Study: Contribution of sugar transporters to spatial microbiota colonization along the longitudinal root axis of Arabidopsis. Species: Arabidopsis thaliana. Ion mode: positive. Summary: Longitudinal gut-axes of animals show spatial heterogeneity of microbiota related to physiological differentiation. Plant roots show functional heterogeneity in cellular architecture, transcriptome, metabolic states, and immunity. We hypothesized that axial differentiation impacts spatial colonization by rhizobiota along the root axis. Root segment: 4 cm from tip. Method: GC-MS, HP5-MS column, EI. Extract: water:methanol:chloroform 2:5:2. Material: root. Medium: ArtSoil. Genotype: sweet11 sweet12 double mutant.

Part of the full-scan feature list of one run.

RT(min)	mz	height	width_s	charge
19.34	239.1	2.3e3	2	1
19.34	95.0	1.2e3	3	-
19.34	85.0	1.3e3	3	-
19.46	361.1	1.8e3	3	-
19.51	295.0	2.1e3	2	-
19.51	218.1	4.9e3	2	-
19.51	232.1	3.2e3	2	-
19.51	221.0	4.2e3	2	1
19.51	345.1	1.8e3	2	-
19.51	68.0	1.3e3	1	-
19.51	369.1	1.3e3	2	-
19.51	142.0	1.2e3	2	-
19.51	273.1	1.2e3	1	-
19.51	82.0	1.0e3	5	-
19.51	246.1	4.1e3	1	1
19.51	128.0	1.9e3	3	-
19.51	355.0	1.8e3	2	1
19.51	219.0	1.6e3	2	-
19.51	373.1	1.4e3	2	-
19.51	260.1	1.1e3	2	1
19.51	346.1	1.0e3	2	-
19.52	100.0	1.1e3	2	-
19.52	156.0	1.0e3	3	-
19.53	316.1	1.0e3	2	-
19.58	132.0	2.3e3	2	-
19.59	397.3	2.1e3	1	1
19.59	145.0	1.5e3	2	-
19.59	117.0	3.6e3	3	-
19.62	315.0	1.5e3	2	-
19.67	204.1	3.8e3	13	-
19.77	129.0	3.9e3	5	-
19.85	66.8	1.1e3	1	-
19.95	156.0	1.9e3	2	-
19.96	190.0	3.2e3	2	-
19.96	81.0	2.9e3	2	-
19.96	113.0	2.5e3	2	-
19.96	175.0	2.4e3	2	-
19.96	307.1	2.3e3	2	1
19.96	199.0	2.3e3	2	-
19.96	141.0	1.8e3	2	-
19.96	242.1	1.6e3	2	-
19.96	436.2	1.5e3	2	-
19.96	234.0	1.5e3	2	-
19.96	353.0	1.1e3	2	-
19.96	187.0	1.0e3	2	-
19.96	296.1	7.4e3	2	-
19.96	143.0	6.7e3	2	1
19.96	259.1	6.5e3	2	1
19.96	155.0	6.3e3	2	-
19.96	305.1	5.8e3	2	-
19.96	265.0	5.8e3	2	1
19.96	203.1	5.7e3	2	-
19.96	345.1	5.0e3	2	-
19.96	321.1	5.0e3	2	1
19.96	297.1	4.8e3	2	1
19.96	206.1	4.8e3	2	-
19.96	145.0	4.6e3	2	-
19.96	333.1	4.5e3	2	1
19.96	279.0	4.2e3	2	-
19.96	306.1	3.8e3	2	-
19.96	247.1	3.8e3	2	1
19.96	347.1	3.7e3	2	1
19.96	450.2	3.5e3	2	-
19.96	241.1	3.2e3	2	-
19.96	132.0	3.1e3	2	-
19.96	183.0	2.9e3	2	-
19.96	101.0	2.9e3	2	-
19.96	293.1	2.8e3	2	1
19.96	317.1	2.6e3	2	-
19.96	89.0	2.5e3	2	-
19.96	109.0	2.4e3	2	-
19.96	216.1	2.3e3	2	-
19.96	87.0	2.2e3	3	-
19.96	142.0	2.1e3	2	-
19.96	359.0	2.1e3	2	-
19.96	173.0	2.1e3	3	-
19.96	346.1	2.0e3	2	-
19.96	102.0	2.0e3	2	-
19.96	248.9	1.9e3	2	1
19.96	292.0	1.9e3	2	-
19.96	161.0	1.8e3	2	-
19.96	303.1	1.8e3	2	-
19.96	463.1	1.7e3	2	-
19.96	277.1	1.5e3	2	-
19.96	153.0	1.5e3	2	-
19.96	87.9	1.4e3	2	-
19.96	185.0	1.3e3	2	-
19.96	384.9	1.3e3	2	1
19.96	180.9	1.3e3	2	-
19.96	415.0	8.1e3	2	1
19.96	401.0	7.7e3	2	1
19.96	327.0	7.0e3	2	1
19.96	291.1	5.3e3	2	-
19.96	505.2	5.3e3	2	1
19.96	215.1	5.1e3	2	-
19.96	325.0	4.7e3	2	1
19.96	339.0	3.3e3	2	1
19.96	232.1	3.3e3	2	-
19.96	399.0	3.2e3	2	-
19.96	177.0	3.2e3	2	-
